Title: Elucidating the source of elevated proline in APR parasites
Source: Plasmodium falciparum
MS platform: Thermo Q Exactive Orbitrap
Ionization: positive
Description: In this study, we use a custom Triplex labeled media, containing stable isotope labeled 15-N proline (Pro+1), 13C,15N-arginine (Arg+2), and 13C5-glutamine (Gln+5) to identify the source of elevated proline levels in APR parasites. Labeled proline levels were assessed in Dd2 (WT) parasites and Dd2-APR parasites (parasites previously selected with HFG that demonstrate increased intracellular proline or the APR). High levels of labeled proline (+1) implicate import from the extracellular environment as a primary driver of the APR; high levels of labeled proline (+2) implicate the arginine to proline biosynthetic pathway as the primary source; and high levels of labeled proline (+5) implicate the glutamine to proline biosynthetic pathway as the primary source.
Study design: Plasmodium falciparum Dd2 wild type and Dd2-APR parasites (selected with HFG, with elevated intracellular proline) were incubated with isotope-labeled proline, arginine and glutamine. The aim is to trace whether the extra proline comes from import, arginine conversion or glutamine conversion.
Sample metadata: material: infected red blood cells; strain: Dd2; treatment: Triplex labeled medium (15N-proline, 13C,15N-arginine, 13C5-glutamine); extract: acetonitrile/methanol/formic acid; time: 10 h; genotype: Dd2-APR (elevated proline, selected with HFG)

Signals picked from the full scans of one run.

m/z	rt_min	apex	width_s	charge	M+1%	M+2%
676.315	1.68	3.8e5	3	1	46	-
558.365	1.68	3.3e5	6	-	-	-
227.201	1.68	3.0e5	5	-	-	-
265.253	1.68	2.4e5	4	-	-	-
437.327	1.68	1.8e5	6	-	-	-
283.227	1.68	1.7e5	8	-	-	-
251.128	1.68	1.7e5	7	-	-	-
301.217	1.68	1.5e5	8	-	-	-
438.198	1.68	1.1e6	4	-	-	-
113.060	1.68	7.6e5	6	-	-	-
588.375	1.68	5.4e5	5	-	-	-
604.406	1.68	3.8e5	5	-	-	-
353.269	1.68	3.5e5	7	-	-	-
193.050	1.68	3.4e5	2	-	-	-
163.112	1.68	2.5e5	9	-	-	-
633.508	1.68	2.5e5	9	-	-	-
574.360	1.68	2.2e5	6	-	-	-
179.180	1.68	2.0e5	6	-	-	-
581.403	1.68	1.9e5	2	-	-	-
291.196	1.68	1.9e5	5	-	-	-
178.991	1.68	1.9e5	3	-	-	-
760.188	1.68	1.8e5	2	-	-	-
143.107	1.68	1.7e5	8	-	-	-
423.236	1.68	1.7e5	4	-	-	-
353.305	1.68	1.6e5	5	-	-	-
295.227	1.69	6.9e5	7	-	-	-
484.185	1.69	3.2e5	3	-	-	-
304.176	1.69	3.2e5	5	-	-	-
321.279	1.69	2.8e5	6	-	-	-
287.149	1.69	1.9e5	6	-	-	-
417.337	1.69	4.6e5	3	-	-	-
283.191	1.69	2.3e5	7	-	-	-
620.365	1.69	2.2e5	2	-	-	-
253.217	1.69	1.9e5	9	-	-	-
265.217	1.69	1.9e5	6	-	-	-
319.227	1.69	1.8e5	7	-	-	-
297.243	1.70	5.8e5	7	-	-	-
418.280	1.70	4.3e5	6	-	-	-
397.332	1.70	2.5e5	5	-	-	-
311.222	1.70	2.2e5	8	-	-	-
115.039	1.70	2.1e5	5	-	-	-
219.196	1.70	2.1e5	3	-	-	-
446.208	1.70	1.6e5	3	-	-	-
313.238	1.70	2.8e5	8	-	-	-
687.303	1.70	2.0e5	4	-	-	-
70.067	1.70	1.8e5	3	-	-	-
674.646	1.71	4.0e5	4	1	54	-
418.177	1.71	3.6e5	5	1	44	-
293.211	1.71	2.8e5	9	-	-	-
267.196	1.71	2.8e5	6	-	-	-
72.068	1.71	2.7e5	3	-	-	-
255.196	1.71	2.3e5	6	-	-	-
658.650	1.71	2.2e5	4	-	-	-
197.154	1.71	2.1e5	10	-	-	-
271.191	1.71	2.1e5	6	-	-	-
153.128	1.71	2.0e5	10	-	-	-
183.138	1.71	1.8e5	11	-	-	-
127.112	1.71	1.8e5	12	-	-	-
327.009	1.71	1.7e5	3	-	-	-
327.217	1.71	1.7e5	5	-	-	-
337.237	1.71	1.6e5	8	-	-	-
439.200	1.71	1.6e5	5	-	-	-
669.531	1.71	1.6e5	5	-	-	-
676.661	1.71	2.7e5	3	-	-	-
596.537	1.71	2.0e5	6	-	-	-
656.635	1.71	3.9e5	3	1	46	-
147.081	1.71	2.3e5	4	-	-	-
329.006	1.71	1.7e5	4	-	-	-
263.201	1.71	1.6e5	7	-	-	-
633.634	1.72	2.4e5	3	-	-	-
243.160	1.72	2.0e5	5	-	-	-
70.179	1.72	1.8e5	3	-	-	-
662.645	1.72	1.8e5	2	-	-	-
315.253	1.72	1.6e5	4	-	-	-
211.110	1.72	3.7e5	3	-	-	-
257.175	1.72	1.9e5	5	-	-	-
369.183	1.73	5.9e5	4	1	28	-
70.067	1.73	4.2e5	3	-	-	-
72.068	1.73	3.9e5	2	-	-	-
98.984	1.73	3.7e5	4	-	-	-
597.272	1.73	3.6e5	3	1	46	-
279.113	1.73	3.6e5	5	-	-	-
71.844	1.73	2.6e5	2	-	-	-
399.238	1.73	1.9e5	4	-	-	-
72.180	1.73	1.8e5	3	-	-	-
155.047	1.73	1.7e5	3	-	-	-
267.172	1.73	8.0e5	3	-	-	-
257.058	1.73	7.5e5	3	-	-	-
644.599	1.73	6.5e5	3	1	48	-
297.134	1.73	5.7e5	5	-	-	-
622.614	1.73	5.4e5	3	1	48	-
604.604	1.73	5.4e5	3	1	43	-
634.614	1.73	5.2e5	2	1	39	27
626.589	1.73	5.2e5	3	1	49	-
581.241	1.73	4.8e5	3	1	47	-
616.604	1.73	4.7e5	3	1	45	-
625.267	1.73	3.8e5	5	1	37	-
448.188	1.73	3.6e5	4	-	-	-
253.180	1.73	3.2e5	6	-	-	-
409.296	1.73	3.0e5	4	-	-	-
